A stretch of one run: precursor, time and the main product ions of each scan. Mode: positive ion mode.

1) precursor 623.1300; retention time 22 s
349.0616	5
332.0474	11
331.0441	100
315.0793	6
305.0634	16
288.0619	4
287.0540	33
269.0437	8
261.0790	5
243.0649	15
225.0579	12
199.0784	4

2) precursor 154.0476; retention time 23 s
154.0495	53
113.9638	8
110.0712	100
95.0604	5
83.0494	4

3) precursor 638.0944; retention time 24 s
294.1052	6
293.0970	58
161.0649	6
160.0603	100
132.0655	31

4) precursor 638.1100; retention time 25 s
294.1044	11
293.0966	56
210.0522	6
160.0603	100
132.0656	26

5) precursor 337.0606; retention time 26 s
337.0609	100
279.0553	15
267.0490	3
261.0450	3
247.0656	6
233.0503	6
221.0871	5
218.0763	5
217.0556	6
215.0864	3
210.0499	4
204.0242	26
203.0766	13
178.0085	4
176.0654	4
175.0453	6
164.0290	3
160.0342	3
146.0187	5
138.0525	7
132.0032	15
62.9821	3

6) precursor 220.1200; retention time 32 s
220.1202	12
202.1110	24
196.9429	9
193.0419	11
184.1000	13
175.0894	100
174.9880	11
173.0409	17
172.9547	8
158.0624	33
157.0783	9
130.0671	15
124.0775	7
116.0358	10
90.9776	17
90.0560	68
84.0816	4

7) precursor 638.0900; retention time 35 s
391.4458	7
294.1038	8
293.0962	66
275.8706	6
161.0659	7
160.0601	100
132.0664	23
99.1046	7

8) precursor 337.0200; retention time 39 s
337.0220	17
315.8888	10
311.0398	34
293.0268	11
285.0582	11
283.2244	7
282.8616	7
279.0586	14
268.0518	7
267.0443	91
261.0538	8
215.0866	100
204.0272	38
203.0795	10
199.0570	6
197.0793	53
195.0268	10
175.0484	7
153.9987	8
141.9994	26
132.0044	12
70.0655	6

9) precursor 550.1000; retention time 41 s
346.0157	8
302.0186	11
206.1039	5
205.0971	33
189.0740	12
188.0706	100
146.0620	16
112.1006	7

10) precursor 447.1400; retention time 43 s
447.1426	17
430.1142	7
402.1198	4
394.0052	4
316.0654	4
279.0694	33
262.0618	14
261.0540	100
217.0676	13
188.0724	5

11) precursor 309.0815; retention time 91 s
309.0814	100
286.9257	30
265.1225	8
265.0944	10
191.0429	6
173.0316	11
137.8871	6
130.0498	54
129.0666	6
84.9600	6
62.9821	8
60.0818	5

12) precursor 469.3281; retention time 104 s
469.3259	16
169.1441	13
168.1382	100
102.0914	44
100.0765	10

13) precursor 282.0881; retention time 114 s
282.0892	26
213.1132	7
207.0425	15
206.0389	100
205.0467	11
204.0437	7
159.0101	6
158.0066	45
157.0147	6
125.0905	13
124.0869	64
122.0712	5
109.0477	7
108.0443	29
92.0493	13

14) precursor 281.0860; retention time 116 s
281.0862	93
214.1166	11
213.1133	8
207.0424	9
206.0388	100
205.0466	68
204.0436	60
158.0064	42
157.0148	28
156.0112	30
125.0905	34
124.0869	87
122.0713	6
110.0599	4
109.0476	16
108.0442	42
93.0526	9
92.0493	20
68.0497	5

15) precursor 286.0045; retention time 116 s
280.9990	55
262.9890	66
244.9814	9
217.0385	13
202.1098	7
201.0460	8
200.0341	9
199.0277	100
185.1257	8
181.0170	33
86.0608	7

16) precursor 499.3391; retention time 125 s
499.3400	30
416.4701	5
199.1533	13
198.1490	100
102.0912	61
100.0763	16
89.0302	5

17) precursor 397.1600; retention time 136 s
397.1597	100
362.1914	1
361.1837	4
71.0864	1
57.0707	1

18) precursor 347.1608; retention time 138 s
347.1652	57
329.1497	16
316.1355	26
315.1330	98
287.1428	10
274.1329	15
274.1086	12
273.1224	100
256.1196	11
255.1126	44
228.1046	9
227.1209	8
112.1007	8

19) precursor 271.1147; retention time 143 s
271.1144	100
95.0858	1

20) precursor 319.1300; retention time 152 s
302.1038	8
301.1219	20
284.1150	28
283.1067	100
257.1042	15
256.1004	44
255.1157	8
250.1576	20
242.1032	10
241.1006	88
229.1001	21
226.0774	23
203.1134	6
202.1101	18
164.0709	7
143.0957	8
123.1181	21
81.0706	8
55.0186	4

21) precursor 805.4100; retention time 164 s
316.1312	5
246.1106	5
228.0984	6
216.1042	7
184.0735	100
170.0613	6
159.0938	46
159.0797	7
130.0663	6
125.0016	4
86.0964	26

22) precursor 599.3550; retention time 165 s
599.3610	12
411.1595	9
301.1583	34
301.1220	92
300.1479	8
299.1385	21
298.1689	20
285.1223	44
284.1302	5
283.1112	16
267.1160	5
255.1120	100
255.0884	6
227.1211	12
225.1043	7
224.1099	15
102.0913	49

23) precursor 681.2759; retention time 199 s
665.2819	6
429.1747	28
383.2107	6
334.0338	7
301.1544	6
300.1468	27
299.1379	100
245.8925	5
239.8571	6
218.1077	5
188.0726	7
187.0887	5
163.0912	5
152.0722	20
101.0147	5

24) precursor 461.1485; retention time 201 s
416.1473	31
415.1429	100
341.1060	33
225.0456	5
202.1098	4
131.0026	6

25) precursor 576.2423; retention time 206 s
490.1927	11
489.1829	58
472.1824	20
471.1725	100
454.1724	6
453.1675	16
435.1593	20
409.1400	5
391.2240	5
281.2299	8
255.2112	5
241.9073	5
213.9718	19
195.9604	17
190.9532	45
172.9430	47
154.9328	5
133.0868	5
89.0602	5

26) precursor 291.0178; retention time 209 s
286.0170	17
269.0083	4
268.0019	36
228.0083	14
225.0462	5
224.0408	9
224.0165	14
223.9794	4
209.9971	15
194.0024	14
183.0112	15
160.0602	71
134.0697	11
133.0648	100
132.0655	49
114.0558	4
55.9348	20

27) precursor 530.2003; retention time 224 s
466.1589	5
445.1408	9
444.1440	23
443.1408	100
426.1337	9
425.1298	36
407.1192	14
363.1842	7
345.1737	8
327.1624	6
213.9691	24
195.9588	30
190.9533	31
172.9427	42
154.9320	10

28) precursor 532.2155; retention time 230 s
487.1909	8
486.1826	24
468.1798	4
446.1599	21
445.1567	77
428.1525	5
427.1483	27
409.1440	10
347.1956	11
213.9691	70
195.9589	100
190.9533	89
172.9427	100
154.9343	27
136.9235	9

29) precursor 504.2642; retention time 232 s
504.2637	100
363.1372	8
282.3074	6
239.2421	6
145.0336	31
118.0278	6
96.9456	6

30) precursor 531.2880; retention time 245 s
446.0228	8
278.2372	6
278.1467	15
277.1398	100
277.1134	13

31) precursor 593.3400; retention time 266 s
304.1779	6
303.1694	40
184.0756	5
181.1051	10
180.1019	100
124.0759	10

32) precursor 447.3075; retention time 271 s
429.3060	6
411.2958	7
393.2852	7
269.1935	8
177.1295	7
134.0683	13
133.0649	100
97.0649	14
95.0863	6

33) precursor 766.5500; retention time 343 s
184.0733	100
146.9817	13
86.0964	15

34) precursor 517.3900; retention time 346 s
517.3864	30
303.2341	12
239.1616	18
238.1532	11
237.1459	100
146.9825	4
109.1020	4
104.1072	19
95.0859	4
81.0704	4
55.0548	4

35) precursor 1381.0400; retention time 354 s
621.4902	5
184.0732	100
146.9817	87
86.0964	54

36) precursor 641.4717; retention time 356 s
641.4727	19
362.2357	23
361.2321	100
359.2162	4

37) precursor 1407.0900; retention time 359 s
185.0795	8
184.0733	100
146.9818	53
86.0963	35

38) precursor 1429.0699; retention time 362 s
832.5975	4
649.5134	15
184.0759	12
146.9818	100
87.0445	4
86.0964	56

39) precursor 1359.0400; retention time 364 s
780.5565	5
597.4902	5
184.0733	36
146.9817	100
86.0964	49
81.0703	4

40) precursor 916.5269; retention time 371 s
781.5673	10
780.5629	10
721.4963	5
598.4976	5
597.4997	11
146.9817	100
95.0863	5
86.0963	36
81.0705	5

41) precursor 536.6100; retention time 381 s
536.6136	85
497.2797	100
441.2254	17
299.3086	4
282.2828	17
281.2985	6

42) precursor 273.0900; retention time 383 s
273.0938	100
150.1040	3
130.8780	1
124.9544	1
87.0444	3
76.9266	1

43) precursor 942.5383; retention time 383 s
747.5101	6
726.4035	4
670.0906	4
623.5076	13
467.5434	7
405.4559	5
146.9818	100
95.0858	4
86.0965	44
81.0708	5

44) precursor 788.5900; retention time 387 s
185.0770	8
184.0735	100
146.9818	16
125.0000	5
86.0965	22

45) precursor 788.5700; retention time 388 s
185.0769	8
184.0734	100
146.9818	17
124.9999	5
86.0964	19

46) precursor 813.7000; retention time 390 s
185.0770	9
184.0734	100
146.9818	10
124.9998	5
86.0964	19

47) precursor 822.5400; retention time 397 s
185.0792	9
184.0734	100
162.9576	7
146.9818	29
86.0964	35

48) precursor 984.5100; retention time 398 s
597.4955	12
146.9818	100
86.0964	41
85.1018	5
81.0705	5
57.0705	4

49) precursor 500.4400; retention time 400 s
500.4444	100
430.3871	15
165.0931	5
73.8858	3
59.0499	4

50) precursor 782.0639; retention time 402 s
185.0769	4
184.0734	100
146.9818	22
124.9999	5
86.0964	20

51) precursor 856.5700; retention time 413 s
675.5402	5
674.5245	4
673.5281	15
184.0736	73
146.9818	100
86.0965	72
81.0704	5
67.0549	4

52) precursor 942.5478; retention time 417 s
807.5767	4
623.5104	12
146.9817	100
86.0964	43

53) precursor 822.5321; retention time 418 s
283.2667	6
185.0793	7
184.0734	100
146.9818	37
86.0964	33

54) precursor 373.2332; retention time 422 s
373.2382	13
328.2335	11
327.2258	74
324.8733	8
323.8410	7
306.7910	8
289.9276	7
283.6894	7
283.1678	8
160.8865	8
90.9766	100
87.0450	7
79.8920	6
65.9506	5
60.9683	6
53.9299	6

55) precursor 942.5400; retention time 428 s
806.5803	5
624.5095	4
623.5118	11
146.9817	100
86.0963	41
81.0702	4

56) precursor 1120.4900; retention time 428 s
942.3760	4
931.6063	5
780.5492	6
597.4972	17
437.2845	4
359.3599	4
214.7890	5
184.0750	18
146.9818	100
86.0965	33

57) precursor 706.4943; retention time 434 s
665.4576	5
664.4561	19
663.4523	37
609.3962	5
608.3933	28
607.3902	63
552.3321	22
551.3286	60
496.2688	33
495.2657	100
440.2064	18
439.2029	55
384.1440	7
383.1401	31
327.0771	10
184.0732	30
57.0703	17

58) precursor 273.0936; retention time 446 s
273.0936	100
233.0789	2
232.8066	2
225.8143	1
150.1036	2
133.8654	1
120.1014	1
87.0443	2
62.9823	1

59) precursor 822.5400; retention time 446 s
184.0734	100
162.9577	8
146.9817	40
86.0964	38

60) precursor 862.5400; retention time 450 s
582.8585	7
460.5114	7
452.9588	8
184.0762	38
146.9817	100
95.0866	7
94.9551	6
86.0965	60
67.9261	7

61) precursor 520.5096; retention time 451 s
503.5113	35
502.4980	100
281.2693	9
280.2628	80
264.2728	25
184.0749	8
135.1180	9
121.1025	25
109.1019	10
107.0859	7
97.1018	19
95.0864	23
93.0708	27
87.0451	7
83.0864	31
81.0707	28
79.0550	13
71.0863	22
69.0706	32
67.0551	29
57.0703	39
55.0550	25

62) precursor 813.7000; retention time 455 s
185.0768	9
184.0732	100
146.9817	11
124.9998	5
86.0963	15

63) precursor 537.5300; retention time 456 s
300.3088	4
299.3044	18
283.2809	24
282.2775	100
281.2939	25

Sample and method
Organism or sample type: Homo sapiens
Mass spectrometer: Q Exactive
Study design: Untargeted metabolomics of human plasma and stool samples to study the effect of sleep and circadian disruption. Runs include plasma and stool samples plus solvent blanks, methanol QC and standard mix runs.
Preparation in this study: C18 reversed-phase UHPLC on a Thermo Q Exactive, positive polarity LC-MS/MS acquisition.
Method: C18 RP-UHPLC, positive mode, Q Exactive
Material: blood plasma
Study: ONR HumanStudy
MassIVE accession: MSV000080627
